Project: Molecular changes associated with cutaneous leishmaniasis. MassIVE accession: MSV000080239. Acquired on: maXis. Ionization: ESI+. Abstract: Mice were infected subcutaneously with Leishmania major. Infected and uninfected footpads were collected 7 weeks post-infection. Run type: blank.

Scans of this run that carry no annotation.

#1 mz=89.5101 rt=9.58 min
strong (>30%): 87.0059
medium (5-30%): 78.0013 81.9374 84.0071 87.0864

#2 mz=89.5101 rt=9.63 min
strong (>30%): 87.0075
medium (5-30%): 74.9472 81.9401 84.0053 86.0093
weak (<5%): 75.0020

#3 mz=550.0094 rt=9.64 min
strong (>30%): 74.9377 90.9499 115.9640 133.9740 151.9837 212.9181 247.9340
medium (5-30%): 95.0129 108.9606 526.9940

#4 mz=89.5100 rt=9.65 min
strong (>30%): 87.0072
medium (5-30%): 78.0020 84.0040 87.9887

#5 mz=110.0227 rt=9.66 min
strong (>30%): 87.0071 96.0122
medium (5-30%): 78.0015 86.0091 90.9484 99.9505 105.0183
weak (<5%): 93.0099 95.0128 106.0182

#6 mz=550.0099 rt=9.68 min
strong (>30%): 74.9364 90.9515 92.9469 115.9633 133.9726 151.9812 245.9390 247.9331
medium (5-30%): 250.9132 321.9257

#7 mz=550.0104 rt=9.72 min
strong (>30%): 90.9496 115.9614 133.9715 247.9324 526.9906
medium (5-30%): 74.9350 100.9470 245.9343 246.9218 321.9282

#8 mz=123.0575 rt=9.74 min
strong (>30%): 80.0536 90.9505 99.9503 117.9613 123.0575
medium (5-30%): 82.9275 93.0215 96.0512 100.9414 108.9657

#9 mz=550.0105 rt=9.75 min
strong (>30%): 84.9649 90.9494 92.9472 115.9607 133.9715 246.9244 247.9345
medium (5-30%): 95.0119 151.9813 319.9410

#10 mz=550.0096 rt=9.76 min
strong (>30%): 90.9502 115.9635 133.9716 246.9215 247.9343 526.9913
medium (5-30%): 74.9363 108.9615 151.9809 250.9134

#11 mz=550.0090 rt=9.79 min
strong (>30%): 90.9536 115.9611 133.9729 247.9371 526.9943
medium (5-30%): 108.9612 151.9830 229.9265 299.9326 319.9361

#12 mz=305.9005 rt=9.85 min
strong (>30%): 84.9627 163.8887 180.8895 195.8750 198.9007 213.8873 215.9038 226.8963 253.8825
medium (5-30%): 102.9724

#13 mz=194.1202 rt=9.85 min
strong (>30%): 107.0503 135.0470
medium (5-30%): 74.9305 107.9615 108.0540 108.9635 109.0644 136.0677 186.9368 190.9571

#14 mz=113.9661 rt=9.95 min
strong (>30%): 90.9508 108.9610
medium (5-30%): 100.9462
weak (<5%): 99.0098

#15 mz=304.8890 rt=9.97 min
strong (>30%): 84.9628 111.8720 177.8713 198.9004 231.8983 253.8807
medium (5-30%): 178.8880 190.8694 208.8863 226.8931

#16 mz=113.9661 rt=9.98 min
strong (>30%): 90.9502 108.9605
medium (5-30%): 100.9453
weak (<5%): 89.9528 91.0068 113.9679

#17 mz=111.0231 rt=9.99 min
strong (>30%): 87.0065 96.0116 106.0172
medium (5-30%): 78.0036 88.0023 90.9498 97.0115 99.9507 105.0150 108.9613

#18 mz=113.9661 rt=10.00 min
strong (>30%): 90.9501 108.9603
medium (5-30%): 100.9456
weak (<5%): 89.9499 91.9507 108.0134

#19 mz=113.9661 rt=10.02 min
strong (>30%): 90.9501 108.9608
medium (5-30%): 100.9463
weak (<5%): 113.9661

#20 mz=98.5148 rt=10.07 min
strong (>30%): 87.0063 90.9491 96.0124
medium (5-30%): 76.0023 84.0047 86.0088 88.9516
weak (<5%): 88.0218

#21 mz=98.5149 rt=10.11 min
strong (>30%): 90.9501 96.0130
medium (5-30%): 77.9888 78.0009 86.0107 86.9905 87.0072 89.9529
weak (<5%): 81.9388 88.9512

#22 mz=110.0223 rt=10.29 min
strong (>30%): 87.0066 96.0111
medium (5-30%): 81.0734 90.8886 90.9486 97.9527 99.9483 103.9952 105.0183 106.0190

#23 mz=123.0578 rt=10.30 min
strong (>30%): 80.0525 123.0578
medium (5-30%): 78.0364 90.9530 99.9506 117.9628
weak (<5%): 81.0728 96.0386 97.0318 100.9475

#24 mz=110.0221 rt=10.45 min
strong (>30%): 87.0070 96.0119
medium (5-30%): 84.0025 90.9506 97.0115 99.9513 100.9454 106.0170 107.0206
weak (<5%): 78.0093
